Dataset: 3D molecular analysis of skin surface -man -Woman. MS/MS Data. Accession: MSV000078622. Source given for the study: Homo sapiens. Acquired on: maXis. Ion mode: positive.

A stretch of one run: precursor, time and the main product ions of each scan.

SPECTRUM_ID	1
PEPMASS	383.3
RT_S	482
123.1 0.09;
123.7 0.02;
163.0 0.09;
209.1 0.05;
251.1 0.07;
275.2 0.09;
307.5 0.03;
313.2 0.11;
338.3 0.06;
361.3 0.06;
381.3 0.06;
383.2 0.04;
383.2 0.04;
383.3 1.00;
383.5 0.04

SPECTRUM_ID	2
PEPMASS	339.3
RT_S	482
78.0 0.09;
92.9 0.15;
121.0 0.18;
183.5 0.15;
225.5 0.11;
240.1 0.20;
255.2 0.18;
288.0 0.11;
292.1 0.13;
301.2 0.16;
309.7 0.13;
327.5 0.17;
337.1 0.56;
337.4 0.12;
339.1 0.13;
339.3 1.00;
339.7 0.09

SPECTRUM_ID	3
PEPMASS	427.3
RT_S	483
141.1 0.21;
184.9 0.15;
199.5 0.15;
226.9 0.31;
227.0 0.03;
258.2 0.09;
270.7 0.17;
299.3 0.17;
312.0 0.12;
319.9 0.03;
359.2 0.13;
380.8 0.15;
393.3 0.08;
425.2 0.13;
427.1 0.03;
427.2 0.18;
427.3 0.17;
427.3 1.00

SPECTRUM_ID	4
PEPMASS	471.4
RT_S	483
180.9 0.05;
201.8 0.03;
232.5 0.04;
250.2 0.02;
261.5 0.03;
290.4 0.03;
304.3 0.04;
307.9 0.02;
336.8 0.03;
336.9 0.03;
337.1 0.03;
339.3 0.03;
359.9 0.03;
361.4 0.03;
375.4 0.02;
383.2 0.02;
391.3 0.02;
405.8 0.04;
409.3 0.02;
412.3 0.03;
417.6 0.03;
433.3 0.04;
437.8 0.04;
439.1 0.03;
450.1 0.04;
451.3 0.05;
465.2 0.03;
466.7 0.02;
468.1 0.02;
468.3 0.05;
468.4 0.04;
469.3 0.05;
471.3 0.04;
471.4 1.00;
471.5 0.03;
471.6 0.02

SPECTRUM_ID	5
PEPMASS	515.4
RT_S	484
106.9 0.09;
129.0 0.11;
202.4 0.13;
242.9 0.11;
253.3 0.04;
262.0 0.05;
322.6 0.12;
335.0 0.14;
343.0 0.07;
354.7 0.08;
428.2 0.14;
474.2 0.12;
505.8 0.10;
510.7 0.06;
515.3 0.05;
515.3 0.14;
515.4 1.00;
515.6 0.07

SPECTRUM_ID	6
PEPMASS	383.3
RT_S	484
123.1 0.14;
178.0 0.04;
271.0 0.13;
313.9 0.09;
314.2 0.10;
324.1 0.08;
325.8 0.08;
340.4 0.09;
362.1 0.08;
369.3 0.11;
377.7 0.07;
381.1 0.06;
381.3 0.15;
383.2 0.08;
383.2 0.06;
383.3 1.00;
383.4 0.12;
383.7 0.03

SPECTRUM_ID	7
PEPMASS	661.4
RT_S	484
94.2 0.25;
159.0 0.33;
220.9 0.19;
226.9 0.24;
250.1 0.26;
257.2 0.25;
291.2 0.23;
297.2 0.23;
297.3 0.31;
298.3 0.21;
319.1 0.36;
320.9 0.25;
326.3 0.19;
330.9 0.17;
337.1 0.32;
379.3 0.25;
383.3 0.25;
424.4 0.38;
428.1 0.20;
449.2 0.28;
449.9 0.19;
451.3 0.18;
459.2 0.40;
494.3 0.27;
522.9 0.20;
524.8 0.21;
593.9 0.32;
617.8 0.25;
629.9 0.26;
643.9 0.16;
658.5 0.24;
659.2 0.17;
661.4 0.47;
661.4 0.25;
661.4 1.00;
661.5 0.15

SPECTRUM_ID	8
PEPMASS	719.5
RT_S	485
103.2 0.08;
109.0 0.08;
154.7 0.06;
211.6 0.09;
221.6 0.06;
227.0 0.05;
249.6 0.06;
255.2 0.06;
291.7 0.06;
313.1 0.06;
313.2 0.11;
362.9 0.08;
369.3 0.06;
377.2 0.06;
378.9 0.07;
379.6 0.05;
407.3 0.08;
420.8 0.09;
430.9 0.07;
437.2 0.05;
446.9 0.09;
451.3 0.06;
515.9 0.13;
519.9 0.06;
521.3 0.06;
524.8 0.06;
583.9 0.07;
596.9 0.06;
659.5 0.06;
699.5 0.07;
707.5 0.05;
714.5 0.06;
716.5 0.07;
717.1 0.07;
717.4 0.06;
719.5 1.00

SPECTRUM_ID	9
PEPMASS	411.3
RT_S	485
83.8 0.25;
110.2 0.28;
112.1 0.13;
125.1 0.42;
156.5 0.07;
165.2 0.33;
182.4 0.34;
198.5 0.11;
242.3 0.47;
247.2 0.41;
265.2 1.00;
265.3 0.31;
266.3 0.19;
297.2 0.70;
341.2 0.22;
356.0 0.34;
409.2 0.50;
409.3 0.09;
411.2 0.65;
411.3 0.29;
411.3 0.34

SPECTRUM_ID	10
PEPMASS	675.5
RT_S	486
185.9 0.07;
186.3 0.05;
198.3 0.09;
238.5 0.03;
254.9 0.07;
263.1 0.06;
277.0 0.09;
312.2 0.09;
337.0 0.04;
337.1 0.08;
339.3 0.09;
404.9 0.08;
406.3 0.07;
406.9 0.08;
411.2 0.10;
433.3 0.06;
437.2 0.05;
454.4 0.06;
490.1 0.09;
515.2 0.04;
533.2 0.09;
551.9 0.04;
615.4 0.11;
625.9 0.09;
634.9 0.07;
644.4 0.09;
651.3 0.05;
655.5 0.07;
656.4 0.09;
671.4 0.03;
672.4 0.12;
672.5 0.05;
675.3 0.06;
675.5 1.00;
675.6 0.03;
675.8 0.06

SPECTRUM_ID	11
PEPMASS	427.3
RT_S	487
79.1 0.05;
87.4 0.07;
95.4 0.06;
118.4 0.05;
126.9 0.02;
127.1 0.02;
141.1 0.06;
173.5 0.06;
185.0 0.07;
215.7 0.07;
218.9 0.05;
220.5 0.07;
226.9 0.12;
290.9 0.09;
311.8 0.10;
315.1 0.07;
316.4 0.04;
320.8 0.08;
327.2 0.07;
327.2 0.08;
355.3 0.10;
359.9 0.10;
362.9 0.09;
383.7 0.05;
388.8 0.04;
395.5 0.06;
404.7 0.07;
411.3 0.03;
424.5 0.03;
425.2 0.04;
425.3 0.08;
425.7 0.03;
427.3 1.00;
427.6 0.06;
427.6 0.02

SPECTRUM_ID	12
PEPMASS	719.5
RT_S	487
103.1 0.19;
249.1 0.15;
259.1 0.10;
298.9 0.11;
338.1 0.08;
383.3 0.10;
392.3 0.15;
444.9 0.09;
497.1 0.07;
527.6 0.08;
536.8 0.13;
653.4 0.12;
664.8 0.09;
717.6 0.06;
719.3 0.05;
719.5 1.00;
719.6 0.13;
719.8 0.10

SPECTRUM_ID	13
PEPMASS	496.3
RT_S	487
141.0 0.10;
159.0 0.14;
192.6 0.06;
196.8 0.23;
227.0 0.40;
254.1 0.37;
263.0 0.25;
292.9 0.19;
294.9 0.17;
296.0 0.14;
297.2 0.20;
333.9 0.12;
344.2 0.27;
362.9 0.43;
363.9 0.15;
382.3 0.30;
428.9 0.18;
430.9 0.65;
432.9 0.26;
468.8 0.23;
485.9 0.17;
491.9 0.20;
493.9 0.29;
494.2 0.11;
494.4 0.08;
496.3 1.00;
496.5 0.33;
496.6 0.10

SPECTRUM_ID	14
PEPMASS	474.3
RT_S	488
235.1 0.05;
251.0 0.08;
252.9 0.07;
260.0 0.04;
339.3 0.05;
358.7 0.04;
362.9 0.06;
376.2 0.09;
393.4 0.03;
421.2 0.08;
463.3 0.02;
463.6 0.04;
463.8 0.10;
471.3 0.08;
471.4 0.10;
471.8 0.09;
472.4 0.19;
474.3 1.00;
474.4 0.07

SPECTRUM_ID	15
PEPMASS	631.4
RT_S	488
142.1 0.05;
159.0 0.07;
207.9 0.07;
226.9 0.13;
228.0 0.07;
337.1 0.08;
343.4 0.06;
362.9 0.16;
363.9 0.05;
378.7 0.03;
415.3 0.07;
424.9 0.06;
430.9 0.12;
431.9 0.03;
434.0 0.04;
440.2 0.03;
489.8 0.08;
498.9 0.10;
535.9 0.05;
559.3 0.07;
565.1 0.06;
571.4 0.05;
572.4 0.03;
572.6 0.08;
601.2 0.06;
604.3 0.06;
628.5 0.05;
629.1 0.05;
631.2 0.02;
631.3 0.10;
631.4 1.00;
631.5 0.04;
631.6 0.04

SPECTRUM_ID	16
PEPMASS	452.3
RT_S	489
144.9 0.14;
147.2 0.08;
156.1 0.14;
188.1 0.26;
192.6 0.21;
262.4 0.22;
318.9 0.24;
321.1 0.16;
327.3 0.12;
336.8 0.16;
339.3 0.13;
382.2 0.05;
382.3 0.06;
382.8 0.05;
384.2 0.09;
400.8 0.06;
435.4 0.18;
441.3 0.15;
441.8 0.19;
449.0 0.06;
450.3 0.13;
452.1 0.08;
452.3 1.00;
452.4 0.15

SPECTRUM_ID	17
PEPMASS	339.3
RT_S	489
92.5 0.21;
102.5 0.19;
127.1 0.24;
132.8 0.09;
150.1 0.20;
170.1 0.16;
213.9 0.20;
215.2 0.28;
215.9 0.26;
220.6 0.12;
225.1 0.30;
231.8 0.21;
232.9 0.12;
247.3 0.15;
259.6 0.18;
274.7 0.22;
275.5 0.18;
276.9 0.14;
301.1 0.15;
303.3 0.20;
318.0 0.19;
337.1 0.58;
339.1 0.18;
339.3 0.27;
339.3 1.00

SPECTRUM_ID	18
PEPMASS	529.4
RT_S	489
100.6 0.13;
131.4 0.02;
133.8 0.18;
226.9 0.19;
276.9 0.12;
337.7 0.05;
365.1 0.12;
376.8 0.04;
404.9 0.11;
414.8 0.13;
442.2 0.12;
447.7 0.08;
460.3 0.13;
497.9 0.08;
529.2 0.12;
529.4 1.00;
529.4 0.10

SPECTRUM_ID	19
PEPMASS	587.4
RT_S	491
84.0 0.03;
120.5 0.05;
144.2 0.03;
177.5 0.05;
183.7 0.04;
184.9 0.06;
263.1 0.01;
307.2 0.03;
325.3 0.05;
362.9 0.05;
364.9 0.05;
381.3 0.05;
391.4 0.03;
392.3 0.02;
392.6 0.06;
400.2 0.02;
440.2 0.04;
480.3 0.05;
483.7 0.08;
485.8 0.03;
488.3 0.06;
537.9 0.04;
540.9 0.05;
555.6 0.05;
579.3 0.05;
582.9 0.02;
584.4 0.04;
585.1 0.06;
587.3 0.05;
587.4 1.00;
587.8 0.02

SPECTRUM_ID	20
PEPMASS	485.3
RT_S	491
163.3 0.19;
227.0 0.08;
264.3 0.02;
305.5 0.08;
320.2 0.10;
328.3 0.05;
336.9 0.08;
377.2 0.15;
427.0 0.05;
443.3 0.12;
483.3 0.08;
485.2 0.11;
485.3 1.00;
485.4 0.03;
485.7 0.04

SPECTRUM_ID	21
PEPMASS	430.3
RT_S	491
114.3 0.22;
121.1 0.15;
134.6 0.18;
159.0 0.17;
226.9 0.46;
228.1 0.08;
295.1 0.03;
297.2 0.18;
307.2 0.25;
311.3 0.40;
312.4 0.07;
328.2 0.21;
337.1 0.16;
359.5 0.16;
362.9 0.44;
366.1 0.20;
372.0 0.11;
409.3 0.36;
411.3 0.26;
424.4 0.06;
427.2 0.20;
427.3 0.19;
427.3 0.34;
428.3 0.25;
430.2 0.23;
430.3 1.00;
430.4 0.22

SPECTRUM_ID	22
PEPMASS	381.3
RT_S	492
157.8 0.08;
169.0 0.09;
243.9 0.08;
263.1 0.09;
265.3 0.04;
268.1 0.10;
309.2 0.09;
338.2 0.08;
373.3 0.08;
379.1 0.05;
379.1 0.09;
379.2 0.08;
381.1 0.09;
381.1 0.11;
381.2 0.07;
381.3 1.00;
381.5 0.04;
381.6 0.04

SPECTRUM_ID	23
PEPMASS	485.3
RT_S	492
87.2 0.11;
150.1 0.15;
159.0 0.12;
191.7 0.09;
227.0 0.17;
237.1 0.14;
261.2 0.14;
283.2 0.15;
284.9 0.11;
286.2 0.09;
361.9 0.19;
365.3 0.15;
416.6 0.18;
426.7 0.22;
443.3 0.14;
483.6 0.12;
485.3 1.00

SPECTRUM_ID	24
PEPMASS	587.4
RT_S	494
210.8 0.14;
226.9 0.32;
286.9 0.11;
310.1 0.10;
314.9 0.04;
317.6 0.19;
329.8 0.08;
363.2 0.04;
365.1 0.09;
373.0 0.16;
381.1 0.14;
381.3 0.09;
382.0 0.05;
386.9 0.19;
450.8 0.10;
453.2 0.06;
477.2 0.13;
502.6 0.14;
527.4 0.13;
543.7 0.16;
587.0 0.04;
587.4 1.00;
587.5 0.11;
587.8 0.04

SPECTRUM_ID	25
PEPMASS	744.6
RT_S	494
76.1 0.60;
114.2 0.60;
142.6 0.58;
157.9 0.42;
159.0 0.70;
226.9 1.00;
266.0 0.47;
292.1 0.42;
294.9 0.42;
295.9 0.40;
337.1 0.49;
338.1 0.63;
381.1 0.48;
388.8 0.45;
404.9 0.37;
406.9 0.64;
433.3 0.37;
472.9 0.73;
498.9 0.49;
540.9 0.37;
556.1 0.64;
594.9 0.36;
608.9 0.44;
611.9 0.33;
631.8 0.51;
633.9 0.52;
664.3 0.60;
687.8 0.38;
695.1 0.42;
699.7 0.44;
700.9 0.58;
737.3 0.34;
742.6 0.34;
744.6 0.86

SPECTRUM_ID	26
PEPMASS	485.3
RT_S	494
75.0 0.08;
121.1 0.18;
226.9 0.17;
227.0 0.22;
227.4 0.06;
228.5 0.04;
231.1 0.13;
314.1 0.19;
352.9 0.13;
382.2 0.19;
414.9 0.14;
421.0 0.10;
437.8 0.27;
485.3 0.15;
485.3 1.00;
485.6 0.10;
485.6 0.06

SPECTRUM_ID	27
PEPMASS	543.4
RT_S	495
96.7 0.03;
155.1 0.05;
163.0 0.02;
182.3 0.04;
185.1 0.04;
215.0 0.03;
219.8 0.02;
226.9 0.03;
227.8 0.02;
268.9 0.03;
285.1 0.03;
308.3 0.01;
315.3 0.02;
327.2 0.03;
336.3 0.03;
338.2 0.03;
354.3 0.02;
358.8 0.04;
412.5 0.02;
417.3 0.03;
429.8 0.05;
433.3 0.09;
434.3 0.03;
442.7 0.03;
463.8 0.02;
495.0 0.03;
498.5 0.05;
525.2 0.02;
538.9 0.01;
539.4 0.03;
540.8 0.03;
543.4 1.00

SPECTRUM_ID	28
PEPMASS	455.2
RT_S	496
226.9 0.11;
241.9 0.15;
253.9 0.10;
263.9 0.17;
322.9 0.18;
371.2 0.12;
374.7 0.16;
389.9 0.18;
415.1 0.02;
453.3 0.13;
453.3 0.16;
455.2 1.00;
455.3 0.12

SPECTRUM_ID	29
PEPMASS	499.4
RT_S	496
133.2 0.03;
176.1 0.02;
189.2 0.03;
212.9 0.03;
214.0 0.03;
227.0 0.08;
228.3 0.04;
232.1 0.02;
268.2 0.02;
286.8 0.04;
292.9 0.03;
294.9 0.05;
295.9 0.03;
320.9 0.02;
336.0 0.02;
337.9 0.03;
362.8 0.02;
363.3 0.02;
371.0 0.02;
384.1 0.02;
384.7 0.02;
406.7 0.02;
420.2 0.03;
433.3 0.02;
434.3 0.02;
452.3 0.04;
455.9 0.02;
467.3 0.02;
467.3 0.03;
471.2 0.04;
475.0 0.02;
490.9 0.02;
496.8 0.04;
497.8 0.02;
499.4 1.00;
499.5 0.02

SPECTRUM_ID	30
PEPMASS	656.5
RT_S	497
109.0 0.38;
133.1 0.39;
177.1 0.39;
242.9 0.25;
260.4 0.25;
266.2 0.31;
269.3 0.38;
276.9 0.14;
283.2 0.12;
314.3 0.38;
322.3 0.41;
330.6 0.29;
337.1 0.31;
362.9 0.42;
371.5 0.17;
375.3 0.26;
388.8 0.25;
402.6 0.29;
415.8 0.28;
430.9 0.35;
455.3 0.27;
456.2 0.24;
505.9 0.31;
524.9 0.27;
551.5 0.52;
588.0 0.32;
591.5 0.21;
595.5 0.39;
597.5 0.17;
634.9 0.36;
639.5 0.33;
640.5 0.32;
640.5 0.26;
640.5 0.46;
656.3 0.33;
656.5 1.00

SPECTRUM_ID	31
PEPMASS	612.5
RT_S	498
127.6 0.15;
177.1 0.26;
184.9 0.43;
216.9 0.23;
221.1 0.26;
226.9 0.25;
230.9 0.13;
273.7 0.19;
280.2 0.22;
293.7 0.28;
296.6 0.23;
309.2 0.21;
310.2 0.21;
322.2 0.21;
353.0 0.28;
362.9 0.22;
372.2 0.19;
424.7 0.21;
431.7 0.15;
448.7 0.16;
482.1 0.26;
514.5 0.17;
520.0 0.25;
552.6 0.10;
555.1 0.19;
577.4 0.18;
578.9 0.23;
586.6 0.27;
595.5 0.24;
596.5 0.63;
597.5 0.16;
602.8 0.10;
605.7 0.23;
612.5 1.00;
612.6 0.43;
612.9 0.17

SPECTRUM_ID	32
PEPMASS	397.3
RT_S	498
134.7 0.23;
165.8 0.05;
338.8 0.21;
354.3 0.13;
395.2 0.20;
395.3 0.24;
395.3 0.25;
397.3 1.00

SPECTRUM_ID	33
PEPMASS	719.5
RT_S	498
150.1 0.28;
184.9 0.25;
207.8 0.25;
226.9 0.27;
242.8 0.21;
256.2 0.37;
277.2 0.27;
297.2 0.37;
339.1 0.18;
363.0 0.18;
365.1 0.35;
379.9 0.15;
394.4 0.21;
420.9 0.19;
422.9 0.21;
435.2 0.16;
442.9 0.22;
443.9 0.22;
448.9 0.21;
474.3 0.15;
487.1 0.08;
514.9 0.19;
541.7 0.08;
648.4 0.06;
661.5 0.09;
673.5 0.18;
674.5 0.12;
674.5 0.22;
704.9 0.05;
719.2 0.15;
719.5 1.00;
719.7 0.24

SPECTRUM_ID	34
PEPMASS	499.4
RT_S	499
146.2 0.10;
159.0 0.16;
171.8 0.13;
174.0 0.16;
184.3 0.16;
192.0 0.14;
226.9 0.64;
227.0 0.04;
227.9 0.08;
228.7 0.13;
229.2 0.12;
229.4 0.04;
269.2 0.05;
279.2 0.05;
293.9 0.14;
294.9 0.10;
314.3 0.09;
316.8 0.12;
320.8 0.11;
362.9 0.16;
363.6 0.03;
384.1 0.08;
410.1 0.14;
429.1 0.16;
430.9 0.15;
455.3 0.07;
456.8 0.13;
463.9 0.08;
496.2 0.13;
496.3 0.08;
497.3 0.08;
497.8 0.12;
499.4 1.00

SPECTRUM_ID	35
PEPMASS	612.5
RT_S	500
133.1 0.47;
144.3 0.38;
252.8 0.57;
252.9 0.18;
252.9 0.37;
261.0 0.53;
297.2 0.37;
313.3 0.10;
337.1 0.52;
338.1 0.16;
338.5 0.21;
366.3 0.19;
371.2 0.49;
396.9 0.34;
450.3 0.31;
473.8 0.16;
523.7 0.38;
551.5 0.37;
589.2 0.34;
592.8 0.14;
595.4 0.33;
595.5 0.44;
596.5 0.46;
600.3 0.29;
612.5 1.00;
612.6 0.67

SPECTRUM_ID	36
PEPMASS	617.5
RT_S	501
134.0 0.05;
146.6 0.03;
154.8 0.04;
157.9 0.03;
227.0 0.04;
239.9 0.04;
242.7 0.03;
247.7 0.04;
285.9 0.03;
295.3 0.04;
309.9 0.03;
318.4 0.03;
323.5 0.03;
337.1 0.03;
344.9 0.05;
361.2 0.05;
366.9 0.04;
369.9 0.03;
381.3 0.03;
416.9 0.03;
448.1 0.03;
486.4 0.05;
490.2 0.03;
498.6 0.03;
547.2 0.04;
601.4 0.06;
610.8 0.04;
614.5 0.03;
615.4 0.03;
615.8 0.03;
617.1 0.04;
617.2 0.03;
617.4 0.03;
617.5 1.00;
617.6 0.03

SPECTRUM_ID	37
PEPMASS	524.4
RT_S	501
133.1 0.57;
154.5 0.61;
171.6 0.23;
177.1 0.79;
195.6 0.34;
225.3 0.51;
234.4 0.34;
283.2 0.52;
293.1 0.38;
313.3 0.12;
320.1 0.37;
320.9 0.40;
327.2 0.32;
336.6 0.43;
357.3 0.52;
357.3 0.35;
365.1 0.35;
390.9 0.59;
415.3 0.23;
441.3 0.60;
455.2 0.43;
456.3 0.30;
456.4 0.20;
461.8 0.20;
507.4 0.82;
508.4 1.00;
509.4 0.57;
521.4 0.22;
521.9 0.67;
522.6 0.62;
524.5 0.50

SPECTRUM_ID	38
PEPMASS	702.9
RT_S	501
159.0 0.10;
182.5 0.19;
226.9 1.00;
228.0 0.17;
250.0 0.13;
331.5 0.34;
337.1 0.13;
362.9 0.28;
365.1 0.22;
366.1 0.24;
366.9 0.23;
367.1 0.16;
381.3 0.13;
424.9 0.30;
430.9 0.43;
432.9 0.21;
462.8 0.11;
493.3 0.16;
495.4 0.24;
542.5 0.16;
565.4 0.08;
566.0 0.08;
566.9 0.30;
625.8 0.16;
631.4 0.22;
634.5 0.22;
634.9 0.25;
660.3 0.11;
660.4 0.19;
699.5 0.14;
700.5 0.07;
701.0 0.16;
702.9 0.57

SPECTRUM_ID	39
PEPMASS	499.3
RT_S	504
80.2 0.06;
142.9 0.23;
153.0 0.19;
159.0 0.11;
174.6 0.11;
227.0 0.42;
229.0 0.09;
243.9 0.09;
256.6 0.15;
263.2 0.11;
294.9 0.16;
303.7 0.10;
358.9 0.04;
362.9 0.34;
363.0 0.11;
371.2 0.12;
376.0 0.13;
385.2 0.11;
395.3 0.16;
428.3 0.10;
430.9 0.19;
431.1 0.07;
448.1 0.12;
451.3 0.03;
454.8 0.09;
456.2 0.11;
456.8 0.12;
460.8 0.06;
496.3 0.17;
496.4 0.19;
496.8 0.13;
498.9 0.03;
498.9 0.18;
499.3 1.00;
499.4 0.11;
499.4 0.09

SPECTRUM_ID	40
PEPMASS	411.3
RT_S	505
123.1 0.03;
137.3 0.02;
148.2 0.03;
196.6 0.05;
215.8 0.05;
231.5 0.03;
248.1 0.01;
250.9 0.05;
254.6 0.04;
265.2 0.03;
278.9 0.04;
279.4 0.02;
289.3 0.04;
297.2 0.04;
303.4 0.03;
304.5 0.04;
307.7 0.04;
308.7 0.04;
319.5 0.03;
325.7 0.04;
326.8 0.03;
354.1 0.03;
392.9 0.03;
393.2 0.01;
395.5 0.02;
396.3 0.05;
397.6 0.07;
403.9 0.04;
407.3 0.02;
409.3 0.03;
411.2 0.04;
411.3 1.00;
411.5 0.01;
411.6 0.01
